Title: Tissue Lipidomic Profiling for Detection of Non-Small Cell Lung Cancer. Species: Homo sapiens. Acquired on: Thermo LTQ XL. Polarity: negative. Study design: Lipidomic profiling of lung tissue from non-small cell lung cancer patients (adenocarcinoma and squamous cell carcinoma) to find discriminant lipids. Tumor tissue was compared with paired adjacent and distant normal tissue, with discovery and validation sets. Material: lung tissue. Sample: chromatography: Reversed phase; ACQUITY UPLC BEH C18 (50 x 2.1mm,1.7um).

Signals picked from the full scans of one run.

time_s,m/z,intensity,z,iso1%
36,193.086,2.6e5,-,-
36,374.244,2.6e5,-,-
36,483.183,2.0e5,-,-
36,211.035,2.0e5,-,-
36,239.092,1.9e5,-,-
36,237.973,1.8e5,-,-
36,194.102,1.8e5,-,-
36,180.058,1.7e5,-,-
36,195.101,1.7e5,-,-
36,349.201,1.4e5,-,-
38,515.087,5.8e5,-,-
38,420.250,4.1e5,-,-
38,543.041,3.7e5,-,-
38,475.054,3.4e5,-,-
38,517.084,3.1e5,-,-
38,281.139,2.8e5,-,-
38,509.236,2.0e5,-,-
38,225.112,2.0e5,-,-
38,169.086,1.9e5,-,-
38,410.221,1.8e5,-,-
39,267.113,4.7e5,-,-
39,239.066,4.3e5,-,-
39,511.213,2.0e5,-,-
39,532.267,1.9e5,-,-
39,355.166,1.6e5,-,-
39,711.219,1.5e5,-,-
39,431.220,1.4e5,-,-
39,129.054,1.4e5,-,-
39,223.133,1.3e5,-,-
39,348.231,1.3e5,-,-
39,379.057,1.2e5,-,-
39,211.133,1.2e5,-,-
40,166.050,3.6e5,-,-
40,393.228,3.1e5,-,-
40,446.971,2.4e5,-,-
40,395.243,1.8e5,-,-
40,466.048,1.3e5,-,-
40,243.159,1.3e5,-,-
40,159.065,8.0e4,-,-
41,194.081,4.9e5,-,-
41,474.061,4.4e5,-,-
41,195.138,2.6e5,-,-
41,333.135,2.2e5,-,-
41,309.207,1.9e5,-,-
41,333.206,1.2e5,-,-
41,525.231,1.1e5,-,-
41,528.958,1.0e5,-,-
41,726.103,8.1e4,-,-
41,450.925,7.1e4,-,-
42,239.128,4.4e5,-,-
42,208.097,2.9e5,-,-
42,145.097,2.0e5,-,-
42,516.272,1.7e5,-,-
42,414.965,1.3e5,-,-
42,267.123,1.1e5,-,-
42,225.185,1.1e5,-,-
42,263.165,9.9e4,-,-
42,241.144,9.2e4,-,-
42,323.222,8.4e4,-,-
42,251.128,7.9e4,-,-
43,612.956,5.5e5,-,-
43,297.152,4.5e5,-,-
43,259.022,3.5e5,-,-
43,140.010,3.3e5,-,-
43,596.262,2.6e5,-,-
43,262.090,2.2e5,-,-
43,335.222,2.0e5,-,-
43,726.949,1.4e5,-,-
43,401.122,1.3e5,-,-
43,644.010,1.1e5,-,-
43,646.009,1.1e5,-,-
43,171.005,1.1e5,-,-
43,236.141,8.2e4,-,-
43,173.117,7.3e4,-,-
45,505.256,3.2e5,-,-
45,643.288,2.3e5,1,42
45,223.027,1.7e5,-,-
45,379.155,1.3e5,-,-
45,256.191,9.0e4,-,-
45,377.161,7.6e4,-,-
46,290.036,2.3e5,-,-
46,687.276,1.5e5,-,-
46,277.144,1.0e5,-,-
46,215.164,9.9e4,-,-
46,295.129,9.2e4,-,-
46,431.265,4.9e4,-,-
47,133.998,5.1e5,-,-
47,498.262,4.3e5,1,31
47,544.266,3.7e5,-,-
47,425.080,1.6e5,-,-
47,662.953,1.4e5,-,-
47,283.191,1.1e5,-,-
47,452.193,1.1e5,-,-
47,315.253,1.1e5,-,-
47,518.246,8.6e4,-,-
47,227.201,8.5e4,-,-
47,210.005,7.6e4,-,-
47,445.148,7.0e4,-,-
47,247.170,5.5e4,-,-
48,397.225,5.6e5,1,24
48,228.063,4.8e5,-,-
48,481.256,4.2e5,1,22
48,520.267,4.0e5,1,26
48,441.252,2.5e5,-,-
48,271.227,2.1e5,-,-
48,293.211,2.0e5,-,-
48,506.332,1.9e5,-,-
48,253.216,1.3e5,-,-
48,474.262,1.3e5,-,-
48,317.211,1.1e5,-,-
48,562.314,1.1e5,-,-
48,683.379,8.8e4,-,-
48,225.012,8.0e4,-,-
48,586.314,7.4e4,-,-
48,261.149,7.0e4,-,-
48,241.180,6.7e4,-,-
48,266.139,6.2e4,-,-
48,890.540,5.6e4,-,-
48,415.317,4.7e4,-,-
49,249.149,3.1e5,-,-
49,612.329,1.9e5,1,47
49,575.259,1.3e5,-,-
49,393.171,1.1e5,-,-
49,146.023,8.3e4,-,-
49,386.237,6.5e4,-,-
49,216.134,6.3e4,-,-
49,729.346,6.0e4,-,-
49,144.019,5.6e4,-,-
49,359.059,4.8e4,-,-
50,574.317,2.1e5,-,-
50,592.264,1.5e5,-,-
50,313.238,1.5e5,-,-
50,373.044,1.4e5,-,-
50,546.283,1.4e5,-,-
50,817.398,1.3e5,-,-
50,429.152,1.2e5,-,-
50,570.283,1.1e5,-,-
50,656.317,1.0e5,-,-
50,460.327,9.0e4,-,-
50,677.036,9.0e4,-,-
50,663.310,8.0e4,-,-
50,221.154,7.9e4,-,-
50,123.007,7.9e4,-,-
50,529.304,7.6e4,-,-
50,355.193,7.6e4,-,-
50,457.236,6.7e4,-,-
50,710.329,6.0e4,-,-
52,580.950,3.6e5,-,-
52,552.272,3.4e5,1,27
52,626.956,2.9e5,-,-
52,584.238,2.4e5,-,-
52,621.304,2.3e5,1,28
52,303.232,1.8e5,-,-
52,419.050,1.6e5,-,-
52,493.136,1.6e5,-,-
52,578.307,8.5e4,-,-
52,486.343,8.4e4,-,-
52,468.332,7.9e4,-,-
52,180.030,5.3e4,-,-
52,337.238,4.6e4,-,-
53,557.287,4.7e5,1,39
53,450.262,2.4e5,-,-
53,533.288,2.3e5,1,33
53,1001.563,1.8e5,-,-
53,636.252,1.8e5,-,-
53,289.180,1.7e5,-,-
53,279.232,1.5e5,-,-
53,645.303,1.2e5,-,-
53,632.317,1.1e5,-,-
53,662.331,1.0e5,-,-
53,267.196,9.3e4,-,-
54,401.141,2.3e5,-,-
54,370.259,1.0e5,-,-
54,517.131,9.2e4,-,-
54,504.309,8.5e4,-,-
54,594.280,8.2e4,-,-
54,669.466,8.2e4,-,-
54,234.149,7.4e4,-,-
54,495.272,5.7e4,-,-
54,208.025,4.8e4,-,-
55,801.403,4.8e5,1,54
55,778.941,4.2e5,-,-
55,269.212,3.7e5,-,-
55,723.388,2.2e5,-,-
55,488.285,2.0e5,-,-
55,403.138,1.7e5,-,-
55,168.835,1.7e5,-,-
55,669.400,1.5e5,-,-
55,515.134,1.3e5,-,-
55,270.215,1.3e5,-,-
55,496.303,1.2e5,-,-
55,545.270,1.1e5,-,-
55,769.376,7.5e4,-,-
55,718.357,6.1e4,-,-
55,148.014,5.8e4,-,-
55,469.314,5.6e4,-,-
56,496.267,5.7e5,1,32
56,362.236,5.1e5,-,-
56,526.313,3.4e5,1,21
56,707.393,3.1e5,1,45
